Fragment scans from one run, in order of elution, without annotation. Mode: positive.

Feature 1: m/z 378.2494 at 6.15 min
95.0888 / 2
102.1362 / 4
133.0366 / 2
210.1647 / 2
248.2453 / 5
262.1210 / 6
292.2160 / 100
301.2309 / 3
304.2431 / 4
315.2033 / 11
318.2071 / 2
320.3657 / 4
332.2491 / 9
333.2976 / 6
336.3500 / 3
346.3238 / 2
360.2698 / 77
361.3167 / 16
363.2962 / 2
369.2202 / 3

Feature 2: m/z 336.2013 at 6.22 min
83.0618 / 2
95.0225 / 3
99.1081 / 11
111.0482 / 7
113.1069 / 4
115.0702 / 10
123.1008 / 15
129.0725 / 3
135.9718 / 26
139.1036 / 6
143.1087 / 4
156.9644 / 2
190.2229 / 3
204.2214 / 4
206.1117 / 4
215.1223 / 3
217.0229 / 4
234.2934 / 7
239.1863 / 4
240.2143 / 4
242.1882 / 10
251.2734 / 7
252.2379 / 44
254.2807 / 5
257.1932 / 4
272.1953 / 4
273.1769 / 11
276.1600 / 8
277.2809 / 3
280.3504 / 5
290.1703 / 5
291.1571 / 5
304.2417 / 4
308.3226 / 12
318.2576 / 100
319.2937 / 30

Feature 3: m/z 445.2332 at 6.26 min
123.1347 / 3
179.0685 / 3
180.9646 / 7
194.1885 / 2
195.1608 / 3
211.0593 / 2
223.1472 / 2
237.1086 / 6
239.1801 / 10
255.1266 / 12
269.2195 / 6
295.1704 / 9
297.1705 / 5
312.2344 / 5
313.1071 / 11
329.1170 / 8
330.8501 / 2
341.1257 / 3
351.3738 / 2
357.3035 / 7
361.3662 / 2
367.1982 / 5
371.3070 / 7
385.2573 / 8
387.1227 / 7
399.4111 / 2
403.2017 / 3
413.4326 / 4
417.1002 / 2
427.3445 / 17
428.4361 / 8
429.1375 / 100
436.8573 / 3

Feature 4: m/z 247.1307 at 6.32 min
118.9565 / 8
121.1174 / 2
124.0958 / 5
125.0093 / 4
135.0684 / 4
137.1060 / 5
139.1080 / 2
146.9479 / 3
149.0342 / 48
151.0464 / 7
173.0230 / 14
175.0272 / 5
177.2110 / 7
185.0310 / 2
187.0607 / 18
188.0257 / 3
189.1903 / 30
191.0144 / 8
201.0712 / 26
203.1866 / 7
205.1394 / 35
206.0260 / 4
211.2110 / 3
219.0771 / 95
219.9040 / 4
229.0822 / 100
230.2397 / 7

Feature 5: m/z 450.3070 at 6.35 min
99.0400 / 6
101.0749 / 5
109.0871 / 6
136.9540 / 5
156.8858 / 5
180.9549 / 6
191.0923 / 8
213.8839 / 7
221.2144 / 4
284.1104 / 7
285.2622 / 10
292.3203 / 8
293.1724 / 5
302.2103 / 6
321.0681 / 7
327.1975 / 13
357.2964 / 6
361.1736 / 5
363.2409 / 14
365.9635 / 12
369.4016 / 8
387.2534 / 36
388.1765 / 9
391.2876 / 13
392.3631 / 100
394.2253 / 25
400.3635 / 5
404.1709 / 4
405.2917 / 22
406.0890 / 4
415.1987 / 5
418.2879 / 11
419.2408 / 6
432.2990 / 67
433.3140 / 20
444.3536 / 6

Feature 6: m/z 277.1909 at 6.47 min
123.1086 / 7
132.0714 / 3
133.0358 / 5
146.1754 / 6
149.0628 / 15
151.1303 / 4
155.1449 / 6
161.1640 / 3
163.1467 / 3
164.9660 / 4
171.1659 / 5
175.0372 / 4
177.1996 / 3
179.1678 / 5
181.1586 / 7
189.0470 / 7
193.1552 / 5
195.0980 / 3
201.2314 / 3
203.1329 / 43
205.1125 / 38
209.0612 / 3
213.0414 / 4
214.1776 / 4
217.0644 / 24
219.0704 / 20
221.0670 / 24
231.2385 / 22
233.1061 / 5
235.1516 / 19
241.1758 / 3
245.1130 / 11
249.1738 / 7
259.1974 / 100
260.1272 / 7
262.2652 / 3

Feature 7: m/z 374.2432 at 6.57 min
113.0706 / 4
115.0016 / 4
121.0580 / 8
123.1030 / 6
151.1047 / 4
152.9755 / 9
155.0785 / 4
168.9543 / 4
179.1472 / 4
182.0157 / 4
187.0524 / 26
189.0707 / 6
213.2485 / 6
223.2251 / 4
226.0367 / 4
228.1664 / 8
242.1874 / 4
255.2196 / 9
285.0379 / 4
288.0863 / 4
289.0767 / 7
290.2006 / 12
291.2486 / 10
292.2949 / 7
293.2395 / 9
297.2713 / 4
300.3035 / 16
311.2346 / 36
314.2882 / 9
329.2432 / 53
338.1703 / 6
339.1279 / 5
356.2425 / 100
357.2799 / 37
358.1359 / 6
365.6565 / 9

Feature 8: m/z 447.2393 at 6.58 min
95.1063 / 3
123.8394 / 4
181.0234 / 99
192.9527 / 4
198.7965 / 4
208.2007 / 4
289.1042 / 100
311.0848 / 5
333.1872 / 6
366.7520 / 3
395.4164 / 3
402.2386 / 34
429.1014 / 6
447.2367 / 5

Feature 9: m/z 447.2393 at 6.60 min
141.0753 / 12
149.0816 / 2
171.0889 / 2
180.9149 / 16
233.1521 / 4
255.1268 / 2
289.1090 / 100
290.1271 / 5
295.1986 / 2
307.2767 / 3
311.1493 / 3
313.2632 / 2
315.1330 / 6
317.2068 / 2
327.3193 / 5
333.2788 / 3
345.2943 / 3
348.3277 / 2
371.2163 / 2
376.4246 / 7
384.2956 / 7
387.3622 / 8
388.3436 / 14
389.3003 / 31
391.1664 / 4
402.2960 / 34
403.4615 / 2
413.4108 / 2
429.2198 / 14
430.2181 / 3
431.1990 / 16

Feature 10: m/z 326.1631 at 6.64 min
99.0748 / 6
101.0345 / 8
111.0000 / 6
127.1281 / 13
132.1300 / 7
139.0567 / 5
140.0502 / 5
179.1613 / 6
181.1588 / 12
183.1661 / 15
200.0969 / 11
207.1582 / 9
210.1759 / 8
219.1861 / 55
224.2077 / 10
228.2118 / 8
234.1705 / 6
243.1055 / 46
250.9438 / 70
252.2805 / 6
253.0772 / 11
263.2048 / 11
266.1778 / 16
267.2307 / 20
268.2271 / 14
269.0621 / 6
269.7584 / 5
280.2302 / 20
281.2223 / 55
284.2092 / 9
291.2670 / 23
294.3546 / 39
308.1930 / 100
309.1919 / 68
311.2545 / 18
317.7647 / 8

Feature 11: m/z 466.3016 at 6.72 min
98.9102 / 4
171.0811 / 4
235.7312 / 7
240.1620 / 6
243.2644 / 4
251.1871 / 4
260.2519 / 4
275.1230 / 7
280.2900 / 6
285.2132 / 7
309.0776 / 4
317.6777 / 5
334.2810 / 8
336.2397 / 7
364.1653 / 4
365.2999 / 7
366.2780 / 5
369.4152 / 8
379.4601 / 9
381.3119 / 59
385.2792 / 10
390.9738 / 5
392.3694 / 13
393.3325 / 12
403.3311 / 12
406.2918 / 19
407.2490 / 5
408.2854 / 55
409.1025 / 7
411.2921 / 13
419.3764 / 66
421.3946 / 88
431.3229 / 5
448.3765 / 100
449.2985 / 61
451.3916 / 5

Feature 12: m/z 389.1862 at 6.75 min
105.0696 / 100
106.0729 / 57
107.0762 / 14
315.1767 / 2
333.1918 / 48

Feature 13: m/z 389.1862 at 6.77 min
97.0356 / 3
98.0749 / 4
99.0832 / 4
105.0352 / 92
106.0198 / 53
107.0047 / 11
109.0529 / 2
119.0613 / 10
120.0609 / 6
127.0125 / 14
127.9856 / 13
128.9687 / 8
138.1215 / 5
144.9803 / 3
147.0764 / 2
233.0054 / 4
234.1493 / 4
235.2244 / 10
246.0862 / 2
247.1421 / 3
257.1274 / 2
263.1351 / 3
264.1648 / 9
265.1455 / 18
266.1173 / 4
267.1661 / 7
271.2926 / 4
281.0670 / 4
282.0788 / 21
283.0940 / 44
329.0804 / 4
333.2035 / 100
344.2120 / 4
361.2881 / 3
371.2966 / 18
372.2708 / 5

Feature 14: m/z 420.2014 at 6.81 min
99.1018 / 4
116.9914 / 4
122.9962 / 3
127.0430 / 3
171.0562 / 4
213.1894 / 2
220.1293 / 4
253.1500 / 3
265.2389 / 7
276.1747 / 6
283.1969 / 5
286.3145 / 3
288.1838 / 5
290.2935 / 4
311.2605 / 3
313.0024 / 8
317.1770 / 16
318.2402 / 100
335.0409 / 6
343.1234 / 6
344.2206 / 3
345.3478 / 3
357.2852 / 6
360.4088 / 7
362.2881 / 4
364.3405 / 6
374.3242 / 3
375.3478 / 20
376.1850 / 3
384.2073 / 8
385.1693 / 12
388.3074 / 3
392.3259 / 49
402.0757 / 31
403.1701 / 100
403.8662 / 2

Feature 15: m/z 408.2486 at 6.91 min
292.2165 / 100
293.1747 / 3
332.2538 / 33
336.2694 / 2
360.2594 / 12
361.2470 / 6
362.2943 / 15
363.2865 / 10
390.3112 / 8
391.3002 / 8

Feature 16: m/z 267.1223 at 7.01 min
69.0887 / 4
81.0591 / 3
85.0294 / 2
91.0800 / 3
105.0060 / 46
111.1227 / 6
113.1028 / 7
118.9812 / 15
120.9991 / 93
123.0973 / 3
127.0523 / 3
128.9803 / 29
130.8744 / 6
137.1164 / 5
139.1134 / 3
147.0075 / 45
165.1977 / 3
169.1782 / 4
191.1434 / 2
193.1240 / 3
207.1700 / 6
209.0717 / 6
211.2259 / 4
213.1382 / 2
221.2086 / 6
225.1684 / 2
231.1862 / 9
235.0728 / 5
239.2498 / 5
249.1381 / 100

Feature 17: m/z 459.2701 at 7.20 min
161.0638 / 6
179.0786 / 5
195.1064 / 4
220.1659 / 5
221.2107 / 6
239.2657 / 7
284.2560 / 5
293.1463 / 5
297.2552 / 8
309.2532 / 15
322.9694 / 6
329.2696 / 27
331.3181 / 6
343.1245 / 6
353.3501 / 5
360.1852 / 18
369.4261 / 5
371.2576 / 8
372.4191 / 7
373.1073 / 4
374.0718 / 9
395.4784 / 5
396.3456 / 16
399.1727 / 21
401.3752 / 10
403.2556 / 100
411.5038 / 5
413.3373 / 9
414.3718 / 18
415.2352 / 5
417.2034 / 9
419.0399 / 5
435.9901 / 14
441.3398 / 47
442.3260 / 32
450.6872 / 12

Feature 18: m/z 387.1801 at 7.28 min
96.9865 / 4
105.0455 / 100
118.9870 / 7
126.9559 / 17
137.0193 / 3
144.9922 / 5
203.1597 / 2
233.1198 / 7
245.0783 / 4
263.1144 / 17
265.1114 / 11
281.1060 / 48
369.2384 / 5

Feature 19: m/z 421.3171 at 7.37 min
376.2594 / 11
377.2621 / 100

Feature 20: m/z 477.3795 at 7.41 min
102.0280 / 100
357.3516 / 3
376.3573 / 15
377.3521 / 4
378.3369 / 6
421.2797 / 4
432.2810 / 14
459.4345 / 5
460.3477 / 3

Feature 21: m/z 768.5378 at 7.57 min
309.1834 / 40
376.3644 / 70
381.9182 / 24
393.4288 / 23
409.2597 / 98
410.2654 / 43
431.2318 / 16
463.2715 / 23
466.3521 / 16
481.2220 / 28
491.9530 / 20
508.6112 / 17
524.4112 / 23
561.1077 / 23
581.7220 / 23
619.2065 / 45
627.5183 / 43
643.0172 / 39
664.4440 / 30
670.5706 / 17
681.5916 / 21
683.2766 / 33
684.2484 / 24
685.0855 / 16
702.1572 / 24
707.5087 / 54
709.4795 / 56
715.5759 / 23
724.2784 / 20
724.9957 / 89
726.2811 / 22
731.2426 / 27
733.4893 / 21
747.2062 / 98
750.3560 / 100
750.9781 / 27

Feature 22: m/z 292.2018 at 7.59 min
115.1172 / 3
125.0231 / 3
126.9882 / 3
148.9876 / 2
151.0529 / 3
165.1373 / 4
192.0746 / 4
195.1499 / 4
204.1940 / 6
208.1763 / 2
209.0491 / 100
210.0434 / 28
218.1417 / 11
219.1202 / 10
222.1677 / 3
232.1341 / 6
234.2209 / 4
236.2272 / 4
240.8292 / 3
247.1019 / 5
248.2485 / 2
250.0598 / 7
257.1234 / 4
260.2148 / 4
273.1718 / 3
274.2235 / 38
275.2395 / 49

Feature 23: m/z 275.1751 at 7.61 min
137.0259 / 9
149.0943 / 5
189.1083 / 4
191.1809 / 5
201.1807 / 5
205.2368 / 6
207.1166 / 4
215.1931 / 5
217.1349 / 5
219.1364 / 100
219.8295 / 4
229.2388 / 6
233.1212 / 8
239.2153 / 2
247.2461 / 17
257.2698 / 32
258.3015 / 6

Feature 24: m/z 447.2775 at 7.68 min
128.9534 / 9
139.0317 / 4
162.8238 / 4
181.0234 / 100
201.1111 / 11
202.1161 / 8
268.2223 / 4
283.7109 / 4
289.1041 / 90
370.0901 / 4
402.2188 / 5
429.0979 / 8
447.2765 / 11

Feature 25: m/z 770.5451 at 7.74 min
304.9889 / 23
307.0298 / 9
363.2403 / 8
370.2621 / 10
371.4180 / 15
395.3756 / 9
398.3305 / 11
435.3967 / 11
471.4923 / 10
477.2579 / 13
521.1575 / 23
528.8288 / 14
547.4134 / 15
560.4019 / 22
565.2355 / 8
571.6507 / 16
579.5297 / 10
613.1712 / 7
658.9594 / 7
675.7369 / 17
683.5782 / 31
686.1116 / 7
693.2790 / 15
711.4052 / 18
719.1790 / 9
726.4522 / 20
727.3514 / 13
728.4952 / 16
733.5447 / 15
734.4993 / 15
745.5074 / 7
750.9815 / 7
752.8559 / 100
753.7752 / 51
758.9436 / 20
762.7460 / 14

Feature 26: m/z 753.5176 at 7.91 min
92.0115 / 4
97.9055 / 4
97.9107 / 3
167.8156 / 3
214.2029 / 4
236.1786 / 4
262.7766 / 4
279.7881 / 3
338.8187 / 4
352.2790 / 3
376.2593 / 60
377.2624 / 100
378.2650 / 59
441.1889 / 4
511.2251 / 3
680.5580 / 5
709.0343 / 4
737.0025 / 4

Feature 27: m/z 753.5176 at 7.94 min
376.2457 / 54
377.2623 / 100
378.2600 / 57

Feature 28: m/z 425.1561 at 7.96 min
91.0480 / 3
109.0099 / 3
123.0402 / 6
135.0984 / 8
197.2178 / 9
198.2060 / 5
203.1896 / 5
205.1106 / 4
210.1179 / 59
210.9330 / 4
216.1299 / 31
253.2392 / 4
273.9213 / 5
277.2608 / 9
287.2088 / 3
291.2732 / 10
295.1327 / 4
305.1108 / 3
307.1633 / 4
337.3828 / 4
340.1049 / 8
351.3440 / 7
365.3575 / 24
367.2328 / 4
368.1101 / 4
378.3941 / 15
379.3271 / 91
380.3175 / 100
381.2700 / 7
388.4160 / 3
389.3844 / 15
390.2831 / 5
393.4090 / 5
407.3595 / 47
408.3507 / 32
417.0552 / 40

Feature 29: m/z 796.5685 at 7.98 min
291.1315 / 37
302.8770 / 18
309.2355 / 14
333.2172 / 8
342.0679 / 21
391.1884 / 6
406.2094 / 29
420.2781 / 31
422.2971 / 32
469.1547 / 14
531.3603 / 15
538.0052 / 24
553.5840 / 36
562.9698 / 25
570.6171 / 27
587.1354 / 35
591.6228 / 54
635.5296 / 24
660.7551 / 22
669.1003 / 16
677.8437 / 29
692.3598 / 35
695.5777 / 9
698.8456 / 22
710.5994 / 20
722.1279 / 12
724.3463 / 48
737.5151 / 27
738.2070 / 5
740.1769 / 16
753.0547 / 54
754.0879 / 56
763.6837 / 15
765.5560 / 32
770.8658 / 26
779.3204 / 100

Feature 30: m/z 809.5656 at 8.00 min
363.0986 / 17
376.2659 / 10
377.2575 / 37
403.2806 / 36
416.2240 / 14
417.1501 / 11
425.1143 / 12
432.2238 / 20
434.2319 / 28
448.2585 / 16
520.4722 / 15
523.2784 / 19
527.3254 / 24
532.5173 / 30
613.7695 / 27
634.5079 / 12
647.9808 / 50
658.4717 / 76
660.2020 / 15
691.6251 / 23
707.4984 / 12
710.3547 / 16
719.2906 / 22
722.9224 / 34
725.5209 / 23
729.3398 / 23
735.5607 / 10
749.5948 / 32
750.5144 / 20
751.2645 / 100
766.4221 / 12
772.2070 / 23
774.3473 / 21
778.5784 / 17
791.4547 / 22
794.0960 / 32

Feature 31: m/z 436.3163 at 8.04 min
135.0402 / 2
169.1403 / 2
263.3298 / 2
325.0957 / 2
349.2910 / 3
351.1138 / 5
376.2673 / 22
377.3097 / 100
378.2693 / 14
380.2974 / 2
391.2274 / 23
392.0306 / 4
393.1485 / 3
401.1124 / 2
418.3531 / 11
419.2235 / 4
427.4211 / 5

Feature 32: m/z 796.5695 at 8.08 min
325.2840 / 18
361.3956 / 13
363.3283 / 37
398.3746 / 48
399.4401 / 19
453.4394 / 26
509.2554 / 12
540.3565 / 15
548.4386 / 24
556.4849 / 36
560.0808 / 37
587.4171 / 18
589.8247 / 26
597.1960 / 33
615.3929 / 27
623.8466 / 12
652.2915 / 25
676.4025 / 23
692.3614 / 13
698.7798 / 17
705.4138 / 14
707.0472 / 35
711.5425 / 15
712.4374 / 17
736.9390 / 45
739.5255 / 53
752.4840 / 58
753.1181 / 38
760.3751 / 18
761.4940 / 48
766.2444 / 31
767.4583 / 26
770.2723 / 35
778.5418 / 94
782.1296 / 28
787.3491 / 100

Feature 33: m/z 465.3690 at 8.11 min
156.0370 / 6
163.1115 / 3
181.1134 / 3
192.8981 / 3
195.1543 / 2
213.2220 / 3
221.1326 / 2
238.1328 / 6
250.1993 / 27
278.2054 / 2
279.1930 / 4
297.2612 / 3
335.2006 / 3
345.2068 / 3
352.3739 / 3
357.1297 / 2
376.2646 / 24
377.3441 / 43
378.4014 / 100
380.0453 / 8
380.9985 / 8
388.2862 / 3
389.4230 / 6
391.4652 / 5
393.4227 / 4
402.3192 / 48
405.2316 / 13
407.3348 / 8
409.2919 / 3
410.3081 / 3
420.3575 / 31
421.2015 / 10
423.3349 / 4
429.2181 / 7
447.4088 / 28
448.3898 / 25

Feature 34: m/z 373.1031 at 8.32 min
138.9758 / 19
142.9727 / 13
175.1830 / 14
183.1224 / 15
187.1632 / 15
193.1472 / 15
211.1566 / 13
229.1761 / 10
245.2784 / 11
255.2131 / 21
257.1946 / 10
261.2149 / 10
271.2010 / 14
272.2838 / 9
273.2592 / 8
284.2866 / 8
289.3604 / 11
297.1887 / 17
299.2001 / 20
300.1187 / 10
310.1673 / 11
313.2365 / 96
315.2047 / 33
316.2240 / 10
317.2944 / 27
319.3583 / 9
327.3991 / 9
328.1003 / 34
329.2285 / 8
330.3162 / 16
341.3970 / 8
343.0303 / 8
350.2967 / 11
355.2584 / 100
356.4167 / 28
357.2023 / 14

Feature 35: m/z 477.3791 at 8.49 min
102.0237 / 100
376.3133 / 17
377.2592 / 11

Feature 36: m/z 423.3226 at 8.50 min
377.2628 / 18
378.2651 / 100
423.3229 / 4

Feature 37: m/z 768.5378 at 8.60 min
196.0715 / 34
321.3126 / 32
330.9377 / 37
356.1662 / 22
366.2914 / 26
393.3308 / 26
424.8549 / 42
427.3367 / 32
477.4856 / 51
480.0926 / 36
492.1381 / 42
496.8336 / 20
513.1979 / 88
524.8761 / 26
580.3586 / 20
585.5947 / 68
612.6149 / 100
617.6086 / 43
627.4903 / 26
654.2119 / 23
665.4598 / 29
668.3748 / 47
671.3411 / 32
681.4506 / 29
683.3860 / 38
684.2922 / 55
705.4272 / 16
708.3505 / 68
709.2679 / 27
710.1597 / 43
711.4976 / 44
724.1516 / 88
725.3539 / 23
743.3892 / 30
750.4661 / 59
751.3825 / 57

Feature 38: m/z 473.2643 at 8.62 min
130.0855 / 6
193.1349 / 6
213.0574 / 8
277.1772 / 6
285.0886 / 15
297.2147 / 7
325.3279 / 14
331.2711 / 22
332.2975 / 8
341.2682 / 7
360.3035 / 6
371.2961 / 43
372.3187 / 100
373.4440 / 9
374.3782 / 14
388.2407 / 26
399.4729 / 9
401.0983 / 8
410.3739 / 11
412.1266 / 6
413.2460 / 25
415.2259 / 37
416.3380 / 9
417.3003 / 21
425.3216 / 19
426.4425 / 9
428.5239 / 15
429.4072 / 12
431.1909 / 7
432.3785 / 6
437.4480 / 7
441.4843 / 13
455.4443 / 31
456.2492 / 27
458.7515 / 10
463.9367 / 6

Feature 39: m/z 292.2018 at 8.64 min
111.0734 / 8
115.0189 / 9
129.1155 / 8
130.0450 / 4
131.0240 / 9
141.1378 / 10
149.1720 / 18
158.1867 / 8
173.1356 / 8
176.1817 / 6
177.1819 / 7
179.1738 / 8
190.2266 / 8
192.2428 / 17
198.0301 / 6
206.1771 / 4
208.2177 / 10
210.0956 / 42
215.2221 / 4
218.1670 / 10
232.1739 / 9
234.2240 / 25
235.1625 / 25
236.2930 / 23
247.1880 / 14
248.1835 / 9
249.0466 / 9
250.1978 / 20
251.1471 / 21
258.3018 / 14
259.2022 / 4
260.1633 / 29
262.1331 / 5
269.1353 / 21
274.3293 / 100
275.3051 / 70

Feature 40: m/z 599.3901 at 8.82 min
128.1063 / 2
159.1292 / 5
166.1486 / 3
184.1440 / 4
202.2022 / 6
216.1045 / 82
217.1796 / 2
242.1867 / 4
283.8881 / 4
298.2034 / 100
299.1314 / 4
302.2119 / 29
385.3409 / 97
386.7273 / 8
410.4700 / 4
416.3668 / 53
417.3353 / 3
424.5034 / 7
460.2253 / 2
467.4431 / 92
513.8104 / 2
538.5471 / 9
539.3854 / 2
541.2358 / 3
555.0389 / 7
569.7126 / 4
581.2997 / 4
582.4097 / 3

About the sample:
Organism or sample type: Homo sapiens
Instrument: LTQ Orbitrap Velos
Preparation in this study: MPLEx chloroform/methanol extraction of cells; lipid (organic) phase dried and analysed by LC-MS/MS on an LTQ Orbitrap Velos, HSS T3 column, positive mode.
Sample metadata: time: 48 h; material: primary lung fibroblasts; treatment: icMERS-CoV infection; method: lipidomics LC-MS/MS, positive mode, HSS T3, LTQ Orbitrap Velos
Data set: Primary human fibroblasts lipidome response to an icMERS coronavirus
